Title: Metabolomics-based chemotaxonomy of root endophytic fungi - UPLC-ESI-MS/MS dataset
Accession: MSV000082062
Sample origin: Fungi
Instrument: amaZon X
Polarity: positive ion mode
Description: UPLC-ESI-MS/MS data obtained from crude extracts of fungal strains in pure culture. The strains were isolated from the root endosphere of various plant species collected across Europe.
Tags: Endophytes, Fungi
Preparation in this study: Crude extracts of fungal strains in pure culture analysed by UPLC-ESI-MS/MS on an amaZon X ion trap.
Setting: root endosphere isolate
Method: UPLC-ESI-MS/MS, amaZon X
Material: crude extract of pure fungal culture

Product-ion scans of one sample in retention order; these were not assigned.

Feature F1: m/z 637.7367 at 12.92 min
(221.0536, 30)
(227.0665, 29)
(374.9327, 28)
(393.1468, 25)
(449.0537, 21)
(485.0520, 22)
(489.0595, 44)
(491.0964, 98)
(513.0633, 38)
(553.1171, 100)
(554.9774, 23)
(555.3044, 21)
(617.4052, 48)
(619.5593, 22)
(620.1157, 28)
(620.4927, 27)
(635.3433, 41)
(635.5312, 31)

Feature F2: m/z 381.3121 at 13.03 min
(199.0527, 24)
(294.2094, 26)
(294.9901, 17)
(300.2733, 100)
(375.0510, 19)

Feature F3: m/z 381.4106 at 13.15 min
(309.0519, 67)
(319.1474, 95)
(338.1776, 62)
(363.2091, 100)
(364.1557, 57)

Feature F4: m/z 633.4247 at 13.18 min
(318.0154, 20)
(319.0507, 26)
(321.0156, 15)
(334.0620, 52)
(335.0326, 17)
(336.0743, 22)
(352.1155, 14)
(375.0384, 37)
(511.2890, 100)
(551.2405, 33)
(585.0146, 34)
(586.1426, 15)
(586.9724, 31)
(587.3171, 15)
(601.1810, 33)
(613.1609, 18)
(613.4210, 15)
(631.3062, 33)

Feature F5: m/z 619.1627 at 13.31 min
(269.0711, 6)
(279.0843, 6)
(319.1523, 8)
(320.0838, 100)
(321.1562, 11)
(322.0720, 7)
(359.7724, 6)
(418.9621, 34)
(465.1548, 6)
(485.1041, 38)
(491.0660, 6)
(533.2095, 6)
(535.1119, 10)
(559.2599, 6)
(574.4740, 6)
(600.2914, 10)
(601.4590, 11)
(617.3600, 11)

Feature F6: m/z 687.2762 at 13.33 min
(405.0955, 23)
(431.1288, 23)
(437.1016, 37)
(506.1835, 19)
(506.7847, 20)
(515.2031, 32)
(575.2964, 100)
(576.2040, 18)
(611.1497, 19)
(619.4493, 70)
(632.2722, 16)
(640.3808, 21)
(641.2935, 29)
(666.6903, 26)
(667.5885, 70)
(668.5904, 90)
(669.5536, 30)
(670.4448, 14)

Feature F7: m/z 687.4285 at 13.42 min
(299.0164, 24)
(349.0490, 24)
(365.1400, 22)
(404.9112, 21)
(431.0927, 21)
(503.0207, 18)
(506.2400, 17)
(575.3417, 100)
(576.2578, 45)
(602.9960, 26)
(604.9529, 22)
(619.5210, 94)
(620.5364, 25)
(640.3342, 16)
(667.6553, 85)
(668.3218, 18)
(668.6608, 66)
(670.4048, 22)

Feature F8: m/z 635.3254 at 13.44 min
(321.0759, 19)
(352.1159, 22)
(379.9772, 16)
(381.1164, 17)
(382.2143, 16)
(418.3968, 16)
(462.1917, 25)
(477.2461, 18)
(499.1775, 24)
(524.1703, 17)
(535.0220, 17)
(551.1786, 35)
(552.1508, 30)
(587.3829, 19)
(601.2124, 100)
(602.2736, 38)
(617.2719, 31)
(633.3019, 32)

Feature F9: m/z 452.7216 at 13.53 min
(172.1928, 6)
(184.1259, 5)
(239.0257, 4)
(310.1728, 13)
(312.2361, 100)
(313.2239, 23)
(393.1492, 4)

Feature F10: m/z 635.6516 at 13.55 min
(258.9681, 52)
(288.2091, 47)
(293.0217, 37)
(306.9590, 37)
(320.9783, 80)
(322.0853, 59)
(377.0993, 65)
(398.0406, 38)
(427.2719, 52)
(493.2090, 37)
(499.1154, 36)
(505.2718, 40)
(545.2754, 52)
(565.2321, 83)
(615.3465, 60)
(617.2758, 55)
(633.2433, 51)
(633.4548, 100)

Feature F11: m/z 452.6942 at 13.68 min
(172.1723, 4)
(184.1575, 12)
(310.2087, 12)
(312.2170, 100)
(313.1539, 21)
(313.2964, 8)

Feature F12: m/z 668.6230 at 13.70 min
(283.0903, 81)
(284.0529, 10)
(311.1691, 100)
(312.2561, 12)
(346.9768, 6)
(352.8655, 7)
(407.0841, 7)
(411.1931, 5)
(434.9538, 6)
(443.3031, 5)
(493.2682, 10)
(505.0231, 8)
(555.1478, 6)
(587.2087, 15)
(610.4908, 5)
(630.4553, 7)
(631.3751, 7)
(651.5293, 5)
